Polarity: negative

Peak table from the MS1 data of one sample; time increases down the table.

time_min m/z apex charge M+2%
0.10 390.815 2.1e1 - -
0.12 270.855 1.7e1 - -
0.14 365.704 2.9e1 - -
0.14 450.668 2.7e1 - -
0.14 368.713 2.4e1 - -
0.14 443.671 1.7e1 - -
0.15 102.954 1.4e1 - -
0.19 102.934 1.9e1 - -
0.19 216.825 1.9e1 - -
0.19 630.537 1.5e1 - -
0.19 192.883 9.1e0 - -
0.20 240.861 2.5e1 - -
0.20 243.852 1.5e1 - -
0.20 184.879 1.4e1 - -
0.22 399.710 1.5e1 - -
0.24 242.854 2.6e1 - -
0.24 480.681 1.7e1 - -
0.24 404.699 1.7e1 - -
0.24 293.785 1.2e1 - -
0.24 754.468 1.1e1 - -
0.24 688.509 1.1e1 - -
0.24 615.610 1.0e1 - -
0.26 202.883 1.9e1 - -
0.26 344.843 1.6e1 - -
0.26 237.865 1.4e1 - -
0.26 239.859 1.2e1 - -
0.27 510.610 2.6e1 - -
0.27 270.858 2.2e1 - -
0.27 513.594 1.9e1 - -
0.27 587.573 1.9e1 - -
0.27 668.563 1.7e1 - -
0.27 222.823 1.3e1 - -
0.27 668.504 8.7e0 - -
0.29 511.597 2.1e1 - -
0.29 186.882 9.1e0 - -
0.31 451.650 3.0e1 - -
0.31 447.658 2.5e1 - -
0.31 148.900 2.0e1 - -
0.31 429.789 1.9e1 - -
0.31 514.603 1.7e1 - -
0.31 342.838 1.4e1 - -
0.31 612.601 1.3e1 - -
0.31 490.672 1.3e1 - -
0.32 362.700 3.3e1 - -
0.32 440.675 2.4e1 - -
0.32 142.895 1.6e1 - -
0.32 188.881 1.6e1 - -
0.32 477.656 1.4e1 - -
0.34 450.653 3.0e1 - -
0.34 309.774 2.7e1 - -
0.34 243.851 2.1e1 - -
0.34 358.720 2.0e1 - -
0.34 432.661 2.0e1 - -
0.34 217.821 2.0e1 - -
0.34 538.696 1.7e1 - -
0.34 391.810 1.6e1 - -
0.34 679.580 1.5e1 - -
0.34 458.662 1.3e1 - -
0.34 145.890 1.3e1 - -
0.34 426.652 9.7e0 - -
0.36 258.813 1.5e1 - -
0.36 416.672 1.1e1 - -
0.37 299.778 3.4e1 - -
0.39 298.781 3.2e1 - -
0.39 220.823 2.6e1 - -
0.39 536.669 2.1e1 - -
0.39 394.815 2.0e1 - -
0.39 377.694 1.8e1 - -
0.39 102.935 1.4e1 - -
0.39 101.963 1.2e1 - -
0.41 340.853 1.9e1 - -
0.41 408.696 1.6e1 - -
0.41 148.898 1.6e1 - -
0.41 438.644 1.3e1 - -
0.41 729.519 1.1e1 - -
0.41 330.772 1.0e1 - -
0.43 444.667 2.6e1 - -
0.44 393.820 1.6e1 - -
0.44 479.655 1.6e1 - -
0.44 259.820 1.2e1 - -
0.46 246.850 2.7e1 - -
0.46 218.817 2.0e1 - -
0.46 188.878 2.0e1 - -
0.46 556.638 1.5e1 - -
0.48 529.688 2.5e1 - -
0.48 357.702 1.8e1 - -
0.48 396.814 1.6e1 - -
0.49 453.655 3.1e1 - -
0.49 394.821 2.2e1 - -
0.49 503.728 1.0e1 - -
0.51 392.815 2.7e1 - -
0.51 296.781 2.6e1 - -
0.51 445.655 2.1e1 - -
0.53 379.694 1.8e1 - -
0.53 145.893 1.6e1 - -
0.53 294.787 1.6e1 - -
0.54 365.711 2.9e1 - -
0.54 446.667 2.8e1 - -
0.54 450.671 2.5e1 - -
0.54 202.885 1.9e1 - -
0.56 166.886 1.7e1 - -
0.56 378.690 1.1e1 - -
0.58 144.893 2.4e1 - -
0.58 430.657 1.4e1 - -
0.58 256.825 1.3e1 - -
0.58 649.606 9.3e0 - -
0.60 270.855 2.3e1 - -
0.61 240.858 3.0e1 - -
0.61 360.705 2.7e1 - -
0.61 142.889 2.0e1 - -
0.61 396.822 1.8e1 - -
0.63 242.856 2.3e1 - -
0.65 101.965 1.3e1 - -
0.66 143.892 2.7e1 - -
0.68 244.850 2.7e1 - -
1.02 244.852 3.2e1 - -
1.02 610.841 2.5e1 - -
1.04 146.894 3.3e1 - -
1.05 257.889 3.2e1 - -
1.07 144.889 2.4e1 - -
1.07 148.896 1.7e1 - -
1.09 246.848 3.3e1 - -
1.09 344.847 1.6e1 - -
1.11 380.864 3.2e1 - -
1.12 380.854 2.6e1 - -
1.12 407.772 2.4e1 - -
1.12 140.893 2.1e1 - -
1.14 448.825 2.8e1 - -
1.19 442.774 2.7e1 - -
1.21 435.931 1.9e1 - -
1.24 272.077 3.6e1 - -
1.26 242.851 3.5e1 - -
1.26 307.773 3.5e1 - -
1.26 143.893 2.8e1 - -
1.26 299.775 2.1e1 - -
1.28 414.780 3.7e1 - -
1.28 240.854 3.6e1 - -
1.28 148.896 2.0e1 - -
1.28 142.891 1.8e1 - -
1.28 430.787 1.7e1 - -
1.29 362.974 2.1e1 - -
1.31 166.884 1.6e1 - -
1.33 301.778 2.5e1 - -
1.34 310.771 2.6e1 - -
1.34 299.772 1.6e1 - -
1.36 694.702 2.9e1 - -
1.36 394.815 2.4e1 - -
1.36 480.857 2.1e1 - -
1.38 567.834 2.2e1 - -
1.39 736.843 2.2e1 - -
1.39 146.893 2.2e1 - -
1.41 691.701 3.1e1 - -
1.41 143.040 3.0e1 - -
1.41 485.862 2.7e1 - -
1.41 607.911 2.5e1 - -
1.41 234.943 2.4e1 - -
1.41 210.080 2.4e1 - -
1.41 468.777 2.4e1 - -
1.43 257.974 2.6e1 - -
1.43 244.850 2.3e1 - -
1.45 129.014 3.8e1 - -
1.45 452.772 3.1e1 - -
1.45 654.872 2.7e1 - -
1.45 747.839 2.4e1 - -
1.45 601.767 2.2e1 - -
1.46 602.776 3.5e1 - -
1.46 689.712 3.4e1 - -
1.46 688.707 3.4e1 - -
1.46 154.991 3.2e1 - -
1.46 288.059 2.1e1 - -
1.50 669.728 1.3e1 - -
1.51 143.893 2.4e1 - -
1.53 144.887 1.6e1 - -
1.55 401.805 3.1e1 - -
1.56 146.890 2.4e1 - -
1.58 488.732 2.2e1 - -
1.58 530.825 1.9e1 - -
1.58 384.934 1.8e1 - -
1.60 419.805 2.9e1 - -
1.60 641.832 2.6e1 - -
1.60 451.867 2.4e1 - -
1.60 494.931 2.2e1 - -
1.62 415.802 3.4e1 - -
1.62 528.828 3.3e1 - -
1.62 148.897 1.7e1 - -
1.63 227.935 3.0e1 - -
1.63 489.734 2.8e1 - -
1.63 786.687 2.6e1 - -
1.63 357.960 1.7e1 - -
1.63 145.894 1.6e1 - -
1.65 413.802 2.9e1 - -
1.65 493.738 2.4e1 - -
1.67 137.005 2.3e1 - -
1.67 310.772 2.3e1 - -
1.70 392.814 2.4e1 - -
1.70 595.551 1.1e1 - -
1.72 307.777 3.5e1 - -
1.72 247.929 2.6e1 - -
1.72 140.893 1.8e1 - -
1.73 360.708 2.9e1 - -
